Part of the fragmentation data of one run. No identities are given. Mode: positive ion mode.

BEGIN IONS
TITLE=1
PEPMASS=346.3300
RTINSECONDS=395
95.0873 30
119.0807 39
131.0012 31
145.0977 32
153.0566 31
176.1017 32
212.1373 29
221.0267 34
232.9178 30
236.1366 29
241.1945 30
249.0029 33
249.9712 34
285.9189 32
287.1149 32
298.3065 100
299.3153 49
309.1255 39
END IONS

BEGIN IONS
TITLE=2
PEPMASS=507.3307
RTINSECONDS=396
213.1473 45
218.9455 46
221.1510 46
249.1380 47
249.1820 52
314.9053 45
319.2255 49
319.9442 47
320.1578 47
322.8968 49
323.0096 56
323.1885 49
333.0015 56
356.3362 77
504.3021 59
504.7670 54
505.3265 77
507.3234 100
END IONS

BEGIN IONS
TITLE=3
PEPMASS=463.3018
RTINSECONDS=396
185.1098 38
187.1434 37
190.1230 39
193.0791 48
210.1302 38
213.9908 43
228.1162 48
249.1223 38
274.8613 37
311.1410 41
337.1658 39
362.8544 37
369.9060 38
388.9206 49
391.1296 38
405.2113 39
461.2702 38
463.2992 100
END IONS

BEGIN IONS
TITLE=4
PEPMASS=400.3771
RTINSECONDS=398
107.0082 7
150.0697 4
189.1605 5
233.0849 5
240.2218 4
251.0106 4
271.1353 4
277.9551 5
283.2580 10
294.3118 8
297.2905 4
311.2910 4
312.3216 6
338.3380 100
339.3427 19
340.3564 7
382.3619 16
400.3791 52
END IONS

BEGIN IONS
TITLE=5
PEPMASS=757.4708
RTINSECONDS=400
107.9636 13
133.0833 18
135.0930 17
147.0809 18
148.0747 14
187.0482 14
211.1269 14
288.9153 17
339.2119 16
391.3029 16
422.3484 26
488.7711 15
493.1327 15
574.0657 17
613.1402 14
644.7488 15
662.7582 15
757.4675 100
END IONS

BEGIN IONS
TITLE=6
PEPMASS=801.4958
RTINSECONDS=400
192.1400 22
253.2863 22
281.1567 24
331.1156 32
335.2900 27
339.1460 22
356.3552 25
407.2341 22
408.2951 23
422.3466 42
423.3806 29
443.2539 24
477.8237 28
495.2565 22
552.2782 27
618.0686 23
767.1895 26
801.4942 100
END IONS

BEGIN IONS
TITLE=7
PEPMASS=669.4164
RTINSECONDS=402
126.0671 9
137.0964 10
150.0913 9
215.0514 8
223.1320 10
250.1721 9
270.3183 10
272.3159 8
366.1975 8
377.2837 8
401.2863 8
407.1745 9
444.8842 9
461.1550 8
533.8130 8
540.1177 8
577.0676 9
669.4160 100
END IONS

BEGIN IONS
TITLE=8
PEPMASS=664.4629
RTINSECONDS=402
99.0915 53
131.0633 41
132.9958 47
133.0850 100
151.0316 67
219.1336 40
250.0305 40
277.2155 64
293.1386 41
295.1457 41
305.1764 43
347.1494 42
355.1569 39
379.1612 41
387.2143 51
426.2020 42
442.9471 47
472.1879 43
END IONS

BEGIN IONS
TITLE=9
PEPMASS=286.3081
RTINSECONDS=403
95.0832 31
102.0896 26
121.0979 26
127.0344 30
131.0009 100
133.1037 36
139.0774 26
140.0085 44
145.8329 32
146.9720 26
148.1180 28
149.0090 49
171.1136 32
199.0537 26
240.1720 26
244.9332 26
283.1118 31
284.3279 81
END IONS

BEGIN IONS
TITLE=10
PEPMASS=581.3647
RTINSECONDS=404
147.8807 7
198.0833 7
223.1619 6
226.9479 7
251.1238 8
267.1546 6
268.3042 8
301.1392 7
303.2324 7
313.1412 8
357.1664 8
393.2139 7
440.8300 9
465.3233 8
500.8788 7
505.1373 6
521.3013 8
581.3630 100
END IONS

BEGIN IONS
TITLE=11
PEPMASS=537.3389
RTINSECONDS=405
78.9412 8
137.0497 10
191.1144 10
195.0915 8
195.2000 8
221.1177 8
258.0303 10
326.9337 9
355.0964 9
422.8264 10
428.4107 10
433.2152 9
441.1094 8
444.1998 8
479.2283 9
517.2955 9
535.3023 8
537.3355 100
END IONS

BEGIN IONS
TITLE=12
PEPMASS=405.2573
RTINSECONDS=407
79.9401 13
102.0898 15
123.0398 15
133.0626 15
146.1097 15
163.0796 15
197.0597 15
218.1010 17
230.8961 14
236.9507 16
246.9843 16
262.1815 13
266.1767 13
266.9241 16
273.1414 18
362.0434 15
403.2791 18
405.2613 100
END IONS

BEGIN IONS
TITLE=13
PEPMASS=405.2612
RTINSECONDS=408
94.0247 43
134.0630 41
161.0903 40
215.0809 42
217.1231 49
229.0909 45
240.9471 50
265.1741 40
268.9275 47
293.1398 49
304.1890 80
340.3550 59
341.3698 48
347.2450 98
387.2185 40
403.2796 100
403.3964 99
405.2584 77
END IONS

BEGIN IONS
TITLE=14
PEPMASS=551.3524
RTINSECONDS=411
182.1346 23
203.0981 24
255.1074 22
263.1296 20
265.0994 24
295.1458 20
307.1476 22
355.2846 22
360.0348 24
378.1118 24
388.8999 26
411.9017 21
457.1873 32
475.2012 30
476.2026 23
487.1347 24
530.3381 25
551.3563 100
END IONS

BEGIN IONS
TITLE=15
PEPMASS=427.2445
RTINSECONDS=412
110.9787 20
121.0980 31
136.9311 22
168.0836 22
187.1459 32
201.1654 21
203.0555 19
203.1293 22
248.1584 20
275.1239 22
292.9138 22
307.2016 40
309.2091 20
328.0545 24
333.2298 20
339.1856 19
367.2230 100
368.2238 24
END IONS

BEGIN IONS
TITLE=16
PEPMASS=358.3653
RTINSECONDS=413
113.0599 13
125.0190 12
141.0679 13
145.1032 13
163.0768 21
191.0596 13
195.0306 15
210.9443 17
232.0768 14
249.0842 12
258.9715 17
277.1125 15
297.0294 16
314.3330 12
340.3519 32
356.2004 13
356.3507 13
358.3677 100
END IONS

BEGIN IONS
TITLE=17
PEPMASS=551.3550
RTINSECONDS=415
183.0650 62
190.9550 59
220.9373 65
227.1247 54
256.2560 63
262.1745 55
275.1577 60
279.1870 54
320.2532 55
342.2198 54
348.8794 76
349.1360 56
407.2128 62
419.9708 56
431.0021 61
457.1859 73
476.2115 95
548.3801 100
END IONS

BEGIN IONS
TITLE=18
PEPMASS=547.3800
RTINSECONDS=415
163.1148 23
178.0957 35
229.1207 27
261.1507 26
270.3193 24
286.3054 26
298.2481 25
303.1594 27
307.1787 31
319.2140 32
372.1939 32
386.2668 24
410.1379 24
457.1661 34
457.2344 26
459.1995 25
478.3010 26
547.3820 100
END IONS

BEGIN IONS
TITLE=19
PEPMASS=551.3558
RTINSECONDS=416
110.9032 70
145.0049 79
208.9458 85
209.1127 71
250.9283 70
268.9599 67
273.0720 80
278.1174 76
371.0700 83
413.2155 77
433.2697 74
457.1932 68
469.0705 67
475.2076 100
477.2138 70
480.2971 64
519.8347 68
548.2944 79
END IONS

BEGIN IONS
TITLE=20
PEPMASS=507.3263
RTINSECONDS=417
173.0708 23
178.0985 21
181.1233 24
204.0920 22
219.1867 23
277.1824 20
287.1302 20
365.1526 23
374.4593 20
381.4201 20
416.8770 22
419.1832 29
420.6771 23
449.2546 20
489.3291 22
504.3356 21
505.3230 39
507.3235 100
END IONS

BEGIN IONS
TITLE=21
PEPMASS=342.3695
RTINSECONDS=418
107.0844 16
123.0774 19
139.0777 16
164.9214 21
165.0835 17
165.1295 21
174.1811 43
176.1492 20
177.9926 19
203.2005 17
212.2398 21
220.1812 16
220.9941 16
221.0474 21
230.2460 16
239.9597 21
300.1630 17
342.3726 100
END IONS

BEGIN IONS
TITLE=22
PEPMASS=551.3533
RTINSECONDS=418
125.0971 20
133.0855 20
210.8984 22
252.1314 19
256.2630 41
277.0534 19
281.0998 20
330.1636 21
337.2389 21
364.2091 21
385.1576 20
390.8698 19
395.8713 20
416.9021 21
440.0580 21
493.2297 19
495.2740 25
551.3564 100
END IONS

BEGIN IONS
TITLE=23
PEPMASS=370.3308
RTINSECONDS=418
107.0877 67
115.0325 62
123.1166 56
148.0746 56
152.1518 53
163.1483 47
175.0784 49
176.1492 55
192.1124 59
197.1492 53
199.0709 60
203.0558 50
231.9893 48
242.1227 55
283.2572 55
303.0735 58
322.3339 52
324.3236 100
END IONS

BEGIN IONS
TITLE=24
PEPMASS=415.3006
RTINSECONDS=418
112.0402 25
149.0936 27
161.0627 32
175.1126 26
216.9826 28
217.0970 26
218.9720 38
239.0941 29
241.1203 26
250.0656 25
277.1760 33
295.9538 36
297.2722 47
326.9096 27
332.2754 32
345.1910 27
413.3214 24
415.3034 100
END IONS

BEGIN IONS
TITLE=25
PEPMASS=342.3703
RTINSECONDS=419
108.0340 13
111.0377 11
119.0873 12
125.0616 16
131.0796 12
139.1154 15
152.0586 13
156.1751 12
172.9440 11
174.1871 17
205.0405 11
212.2332 11
213.2347 13
230.2437 39
231.2443 14
279.0649 11
321.1418 12
342.3737 100
END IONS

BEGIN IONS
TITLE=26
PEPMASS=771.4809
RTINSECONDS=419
115.0305 21
135.0514 19
184.0690 21
323.1244 21
355.2179 26
369.1794 24
377.2423 31
385.1853 24
415.2825 21
424.3602 23
556.0830 22
567.8406 25
585.2791 24
589.5433 22
611.8500 20
625.1053 25
628.2642 23
771.4842 100
END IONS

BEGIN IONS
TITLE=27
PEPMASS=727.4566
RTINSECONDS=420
101.0569 17
195.1007 19
200.1340 17
321.2060 16
330.9166 18
335.1189 18
361.1939 17
364.2246 20
393.3176 18
414.2692 18
438.1858 18
478.9471 16
511.8169 17
569.3831 18
571.7602 17
589.3356 18
601.9260 18
727.4612 100
END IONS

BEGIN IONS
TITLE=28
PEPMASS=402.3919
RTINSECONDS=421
102.0894 11
103.0959 7
119.0983 6
164.9304 7
202.1270 7
204.9894 6
225.0845 8
236.9604 6
262.9496 7
301.2162 7
311.2972 10
340.3554 100
341.3599 29
342.3538 12
347.2619 6
383.4610 7
384.3843 17
402.3919 68
END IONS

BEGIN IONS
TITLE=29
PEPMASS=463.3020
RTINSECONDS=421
177.0832 16
181.1668 15
189.0628 19
190.0136 16
197.0713 15
235.1257 21
265.1521 14
270.9524 18
277.1765 18
291.1189 15
301.1333 15
337.1673 20
365.1410 19
371.1541 20
419.1654 16
437.1909 28
461.2373 16
463.3000 100
END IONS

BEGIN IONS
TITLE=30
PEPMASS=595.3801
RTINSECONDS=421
132.0614 22
144.0770 28
171.0960 22
184.0723 29
279.1582 23
301.1444 26
315.3404 26
319.1635 22
335.1304 25
349.2416 22
364.3921 26
366.9764 25
374.2141 22
379.2827 22
398.6728 23
414.9220 22
467.2719 23
595.3824 100
END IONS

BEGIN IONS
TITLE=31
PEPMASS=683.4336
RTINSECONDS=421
133.0605 24
133.0858 26
233.1796 23
250.1794 22
276.8518 36
301.1366 21
310.2328 27
345.2028 24
371.1620 22
378.2755 23
403.2480 22
403.3199 30
404.2708 22
406.3916 27
407.2426 34
424.3729 22
580.3065 21
683.4302 100
END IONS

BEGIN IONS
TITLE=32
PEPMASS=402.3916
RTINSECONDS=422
102.0891 9
111.0817 6
126.0608 6
135.0861 7
150.1103 9
167.0535 6
168.9987 6
185.1260 6
240.0987 6
263.0430 6
276.1599 7
291.1594 6
314.3488 6
323.3570 6
340.3557 100
341.3605 33
384.3820 21
402.3923 65
END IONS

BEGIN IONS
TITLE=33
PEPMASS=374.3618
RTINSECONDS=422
118.0830 13
122.0795 21
138.1218 11
149.0913 12
161.1286 12
194.9506 12
218.0572 12
231.1535 12
281.2069 13
283.2579 15
285.1624 12
312.3325 19
326.2373 13
326.3411 100
327.3433 18
328.3401 11
356.3622 24
374.3598 32
END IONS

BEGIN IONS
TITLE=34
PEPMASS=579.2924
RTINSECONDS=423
115.0305 7
164.9174 6
185.0042 6
245.0771 6
270.3147 11
301.0392 6
301.1379 100
301.2055 7
302.1403 36
303.1207 9
337.1587 7
383.2112 7
389.8831 9
407.2021 7
440.2463 6
443.3210 9
462.1614 8
577.3389 10
END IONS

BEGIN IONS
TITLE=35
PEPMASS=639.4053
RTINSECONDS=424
146.9796 9
168.0789 9
237.1103 9
253.0964 9
269.1499 11
270.3313 9
297.1673 10
301.1343 9
335.1553 9
363.2433 12
413.3095 9
494.9599 9
503.2124 9
525.5557 9
537.5645 11
581.2480 19
601.1107 10
639.4074 100
END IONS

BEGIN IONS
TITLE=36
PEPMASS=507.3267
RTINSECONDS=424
123.0797 12
139.0731 12
156.0755 11
194.1676 14
207.0947 11
209.1074 11
225.1142 12
249.2041 12
251.1208 11
270.3133 17
312.2269 16
341.2422 11
395.2620 14
405.8657 12
410.0385 12
429.3223 18
462.1614 12
507.3252 100
END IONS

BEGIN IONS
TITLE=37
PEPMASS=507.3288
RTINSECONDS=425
101.0909 6
153.0494 8
172.0657 7
244.1279 6
265.0996 8
265.1293 6
270.3131 8
277.1763 8
293.1633 6
307.1450 6
322.2199 7
335.1810 7
385.3535 7
408.8748 7
444.3192 6
454.2373 7
505.3351 18
507.3286 100
END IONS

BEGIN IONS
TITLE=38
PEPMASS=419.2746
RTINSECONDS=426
111.1132 11
112.0445 10
151.0665 12
214.1249 15
223.0970 11
235.1346 12
261.1194 11
269.2936 10
273.8692 13
285.1120 16
326.3667 11
331.2787 10
333.1724 10
333.2088 13
334.9841 10
348.3417 14
417.2015 14
419.2703 100
END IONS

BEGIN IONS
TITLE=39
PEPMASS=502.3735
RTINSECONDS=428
133.0995 25
177.1109 21
200.1990 100
201.2000 43
220.1697 22
247.2028 56
259.9855 23
278.1481 22
287.2839 27
320.9743 21
331.1667 23
341.2130 24
356.1602 27
389.2352 23
393.8548 26
409.1244 23
435.1125 26
499.8075 29
END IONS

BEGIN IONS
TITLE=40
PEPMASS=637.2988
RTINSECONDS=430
135.0490 34
159.0809 36
167.0970 38
169.1590 40
256.2693 36
263.1955 38
286.3031 100
312.2794 35
347.1833 38
362.3199 34
375.2112 37
392.2521 41
525.1758 46
527.1854 51
577.2600 34
581.2489 97
582.2391 49
637.3007 46
END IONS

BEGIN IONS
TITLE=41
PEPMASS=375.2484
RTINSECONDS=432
60.0247 20
73.9615 20
97.0653 18
107.0843 19
107.9594 18
119.0784 19
123.0773 19
123.1104 18
145.0674 22
153.1254 21
199.9788 21
207.1288 23
215.0686 20
279.9728 21
284.2635 19
319.1825 19
326.3412 20
375.2477 100
END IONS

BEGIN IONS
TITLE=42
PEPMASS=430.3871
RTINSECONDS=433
135.1205 5
158.9603 5
167.1020 5
172.9541 5
211.9747 5
259.0581 6
273.1707 5
284.1711 5
303.2290 6
303.9122 5
311.0527 5
311.2903 100
312.2914 24
318.9050 6
333.1753 5
360.0273 7
364.1592 6
395.2137 6
END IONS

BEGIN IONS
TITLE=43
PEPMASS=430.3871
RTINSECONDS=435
109.1019 12
123.0773 9
130.0379 9
139.9889 9
147.1122 10
180.9334 10
197.0736 10
211.9749 14
225.0034 10
244.9709 9
278.1542 11
284.3291 10
287.0792 10
311.2934 100
311.3503 10
312.2980 26
368.3877 9
390.1420 9
END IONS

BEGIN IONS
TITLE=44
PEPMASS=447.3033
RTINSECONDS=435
125.0503 37
133.1245 37
137.0943 41
137.1339 41
175.0730 40
176.1544 43
194.9809 40
197.0094 33
207.1374 33
235.0123 33
307.0607 42
349.2296 40
351.2485 40
353.1797 34
405.2199 36
429.2857 45
445.2566 100
445.3483 35
END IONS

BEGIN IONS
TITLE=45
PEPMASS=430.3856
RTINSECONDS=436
114.9856 20
132.9938 20
135.0421 23
139.0941 19
165.0555 18
189.1282 18
203.1212 18
205.1202 18
268.0114 19
277.1694 21
311.2918 100
312.3026 18
331.2061 20
332.2247 20
345.2984 19
363.1351 20
369.2336 25
375.2346 20
END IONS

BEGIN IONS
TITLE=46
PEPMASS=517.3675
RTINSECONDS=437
123.1150 23
133.0420 28
161.1335 24
185.0339 26
205.1601 26
232.9483 29
248.1369 24
249.1886 25
318.2413 23
334.2448 32
335.1333 24
375.1382 23
377.2537 27
426.3221 26
427.8316 26
495.3007 25
515.3340 38
517.3734 100
END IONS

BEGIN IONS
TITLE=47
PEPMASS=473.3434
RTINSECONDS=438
98.9809 10
116.8694 10
187.0294 11
209.0354 9
211.0895 9
249.8772 12
307.2008 11
344.4007 10
355.1506 11
361.2205 10
382.1719 10
383.1570 9
399.2531 9
414.2532 9
433.2214 10
454.3096 10
462.8423 9
473.3402 100
END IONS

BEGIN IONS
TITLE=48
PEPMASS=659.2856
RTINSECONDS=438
104.1068 28
150.9734 32
175.0339 37
192.8499 33
192.9522 29
279.1615 27
307.2567 26
321.2062 26
335.2139 27
338.3331 30
350.1832 27
363.9742 25
373.2349 30
390.3001 28
452.2967 30
457.1734 29
532.2435 26
659.2815 100
END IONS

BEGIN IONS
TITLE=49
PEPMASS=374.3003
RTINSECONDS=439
109.1019 62
111.0417 58
111.0816 73
112.9860 68
133.0580 73
163.0720 58
177.1412 100
179.1734 61
185.1285 82
212.7639 56
217.0822 61
232.9785 56
236.9661 74
240.8762 59
261.1480 73
275.1253 58
311.8716 91
319.2183 67
END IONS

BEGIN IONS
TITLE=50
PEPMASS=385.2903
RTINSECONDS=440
110.1060 18
121.0563 18
135.1210 19
147.1192 22
157.0139 16
165.0883 16
165.1164 16
173.1372 20
176.0854 18
183.9602 18
184.0655 20
229.0786 17
239.7989 15
241.9210 15
243.0615 17
325.1875 16
329.9713 15
385.2910 100
END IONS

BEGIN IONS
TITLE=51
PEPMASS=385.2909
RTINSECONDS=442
97.0692 41
121.0630 34
133.0613 34
150.0159 30
154.9434 36
177.1304 31
183.9225 31
188.9938 38
218.0861 31
235.1158 41
241.1942 30
254.1260 32
295.1595 34
324.3278 32
325.2164 31
362.2589 30
370.1850 31
385.2921 100
END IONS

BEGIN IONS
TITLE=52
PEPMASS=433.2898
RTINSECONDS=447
131.0065 83
133.0625 62
147.0929 60
149.0959 64
177.1649 69
225.9328 74
231.0503 64
235.0153 67
239.0386 65
261.1093 65
279.0844 61
315.1453 74
318.9479 61
319.1512 62
373.2737 64
387.2421 61
418.2969 68
431.2613 100
END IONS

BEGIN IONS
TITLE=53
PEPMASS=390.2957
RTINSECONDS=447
116.0614 43
125.0936 34
131.1272 34
133.0991 50
151.0733 37
167.1045 39
168.0604 38
249.1753 36
251.1302 41
252.9312 39
276.1908 37
309.0481 38
315.0497 52
324.1046 40
329.1622 36
373.2318 58
388.3118 35
390.2948 100
END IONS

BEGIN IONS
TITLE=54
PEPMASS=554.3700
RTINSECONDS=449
101.0925 39
171.0640 40
211.0423 37
211.1407 44
262.9162 37
263.0872 59
287.1613 38
317.1760 38
356.1625 44
371.2230 45
388.9004 39
399.6850 45
482.1915 36
482.7817 38
492.3447 39
551.3035 58
552.3541 55
554.3671 100
END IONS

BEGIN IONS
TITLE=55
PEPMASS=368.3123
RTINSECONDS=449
95.0831 37
109.0975 31
135.0741 36
147.1167 32
153.0808 34
161.1103 36
161.1280 32
164.9169 34
181.9437 32
191.0154 40
195.0527 36
201.1059 39
230.2397 40
240.0670 36
258.2729 100
278.8544 33
324.3408 45
329.2014 34
END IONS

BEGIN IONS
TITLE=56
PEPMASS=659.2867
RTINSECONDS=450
157.1214 32
194.1814 32
217.1849 34
323.1205 32
348.2894 41
358.2361 39
361.2722 38
367.1512 40
374.2982 32
375.1853 32
470.7841 42
540.4289 32
544.4804 35
545.8606 37
553.2419 33
597.3879 31
614.4960 34
659.2883 100
END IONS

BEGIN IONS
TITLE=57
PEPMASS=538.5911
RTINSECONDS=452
95.0893 23
107.0454 18
111.0437 21
123.0412 22
140.1408 38
164.0879 19
203.0589 19
224.1656 19
252.1633 22
253.1820 21
265.1034 32
339.0839 21
341.2240 20
349.2042 20
354.8654 28
360.6743 20
395.9787 19
538.5966 100
END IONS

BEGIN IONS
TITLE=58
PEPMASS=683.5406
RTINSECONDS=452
166.9121 18
276.1004 19
295.1500 18
311.1553 18
333.2162 19
341.1946 18
351.1782 22
353.2637 100
354.2666 34
357.2314 26
358.1575 18
392.3118 19
398.2951 19
427.2846 21
441.1699 19
507.2300 18
657.4252 19
681.3373 19
END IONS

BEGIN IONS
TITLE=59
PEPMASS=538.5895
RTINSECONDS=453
109.1060 34
123.0840 22
191.1810 21
207.9662 29
274.9998 26
286.3141 25
307.1864 22
312.9586 21
324.1480 21
371.7188 23
392.2167 22
405.2841 28
471.0648 30
477.2624 21
517.6505 29
519.1821 23
520.5935 33
538.5895 100
END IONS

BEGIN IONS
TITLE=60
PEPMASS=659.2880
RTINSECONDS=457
178.0883 18
194.8282 23
239.1404 19
282.8881 19
304.1384 18
309.1747 18
317.1700 20
347.1725 19
374.3061 20
376.3169 27
379.2589 23
391.3030 18
392.3224 34
393.2149 19
404.2073 19
627.8599 20
657.4402 27
659.2851 100
END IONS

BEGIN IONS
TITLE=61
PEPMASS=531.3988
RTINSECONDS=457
68.9736 14
166.0619 15
222.0992 16
228.1013 13
228.2299 100
229.2340 18
247.0941 15
278.1512 14
317.2160 14
375.2733 21
433.5027 14
441.2867 22
471.4497 14
473.3531 14
499.0820 21
528.3634 16
529.3315 18
531.4016 50
END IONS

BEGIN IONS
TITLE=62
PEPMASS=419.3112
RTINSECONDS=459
95.0836 61
103.0515 61
107.0496 55
109.0959 54
111.0064 73
166.0725 65
171.0674 56
181.0276 54
185.1073 61
248.0622 63
293.1451 60
347.1286 55
353.0236 57
363.3179 61
376.2114 74
401.2951 100
417.2687 72
417.3461 67
END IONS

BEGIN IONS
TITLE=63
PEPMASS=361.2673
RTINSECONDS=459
121.0503 55
131.0001 46
131.0228 46
149.0065 47
161.0959 49
164.9842 41
184.0555 41
205.1263 41
241.1518 42
247.1383 57
275.0831 44
275.1623 40
276.1603 49
291.8327 44
303.1505 41
306.1171 55
359.2322 63
361.2684 100
END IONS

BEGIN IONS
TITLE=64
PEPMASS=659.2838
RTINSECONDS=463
137.0525 18
237.1011 18
278.1213 21
283.0723 16
307.1622 16
311.1390 17
311.1902 16
331.2761 18
364.2929 18
389.3055 16
392.2985 18
392.3329 28
415.2702 16
474.8178 15
491.3575 16
491.8430 16
657.4433 21
659.2847 100
END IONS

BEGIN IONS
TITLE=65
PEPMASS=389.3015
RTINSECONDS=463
117.0307 14
131.0386 12
135.0491 11
140.0159 11
163.0695 11
164.0623 11
178.1175 12
192.1405 13
203.0247 14
251.9799 13
258.8056 11
262.1765 100
263.1365 12
263.1728 11
287.1488 11
295.3276 12
387.2152 13
389.2967 16
END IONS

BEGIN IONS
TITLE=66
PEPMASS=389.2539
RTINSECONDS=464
131.1002 20
131.1273 17
135.0836 16
148.9745 18
171.9924 20
180.0991 18
209.9744 20
229.9746 17
235.0398 16
262.1774 100
296.1934 16
304.2180 18
309.0975 18
313.2404 19
322.2159 17
339.1348 18
343.2597 17
389.2481 74
END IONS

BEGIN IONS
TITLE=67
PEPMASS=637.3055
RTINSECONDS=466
133.0879 16
189.1364 21
252.1425 15
291.0914 14
304.1279 14
305.1736 14
353.1725 14
359.3372 14
393.0864 16
475.2690 15
525.1873 28
581.2402 100
582.2544 41
583.2468 17
634.4501 14
635.4002 19
637.3055 45
637.3112 28
END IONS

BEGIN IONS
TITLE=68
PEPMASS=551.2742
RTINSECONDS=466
140.1360 64
189.1309 56
197.0710 55
255.1110 55
258.1464 53
263.1333 52
270.3135 53
279.1978 55
294.1693 53
325.1631 53
364.9579 54
376.2725 61
420.8699 61
459.4055 55
505.3442 72
548.8643 59
549.3404 75
551.2803 100
END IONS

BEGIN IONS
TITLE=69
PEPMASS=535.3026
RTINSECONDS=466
123.1172 37
177.0909 36
236.1428 43
251.1338 41
266.7422 52
319.2220 40
397.7190 36
398.2670 39
425.3241 40
444.3063 39
471.2897 40
475.3427 37
532.3300 57
532.3991 38
532.8339 40
533.3494 44
533.3853 41
535.3050 100
END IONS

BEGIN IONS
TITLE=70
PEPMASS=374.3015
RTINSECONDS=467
105.0713 18
121.0652 20
133.0720 20
161.0626 24
162.0796 22
175.0677 18
213.0135 17
220.1072 22
223.0907 18
225.1228 19
235.1190 19
272.9209 18
285.9860 27
295.1904 18
315.1558 18
331.3542 19
372.2137 20
374.3024 100
END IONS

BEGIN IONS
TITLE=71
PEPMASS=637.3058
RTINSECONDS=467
123.0419 23
227.1760 20
325.1591 34
333.2676 20
374.2938 29
388.3081 20
393.0884 34
420.3142 19
435.2070 20
439.0145 19
461.3523 19
473.2549 30
525.1793 25
580.4920 20
581.2377 100
582.2399 83
583.2354 20
637.3038 60
END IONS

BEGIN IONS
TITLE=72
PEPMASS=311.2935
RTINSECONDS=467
51.0469 39
95.0814 40
97.0614 44
109.0983 100
110.1103 43
135.1159 38
136.9288 32
137.1289 41
148.9890 50
149.0983 41
150.0866 32
157.9982 36
165.1601 32
202.9706 31
221.1093 42
244.8929 43
252.1248 31
285.1658 39
END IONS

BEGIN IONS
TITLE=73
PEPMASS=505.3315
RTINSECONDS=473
72.0636 53
123.1214 41
137.1432 40
160.9161 40
222.8975 36
275.2010 36
309.1637 40
327.1036 37
331.1695 36
376.3260 46
382.9067 36
401.3666 36
446.3077 42
447.3083 37
503.2815 69
503.3298 57
503.3810 85
505.3309 100
END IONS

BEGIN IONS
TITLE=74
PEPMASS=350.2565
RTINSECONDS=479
71.9318 55
109.0987 54
123.1091 100
127.1017 55
137.1291 55
139.1079 55
141.0868 55
149.1346 52
162.1352 55
163.0107 66
175.1307 52
194.0673 55
195.1335 65
197.1097 56
231.1499 54
303.2254 53
348.1846 54
348.2183 71
END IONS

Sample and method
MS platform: maXis
Material: filtrate of organisms from ARMS plate
Setting: coral reef ARMS plate
Data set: Indonesian Coral Reef ARMS
Keywords: SILAC, Yeast
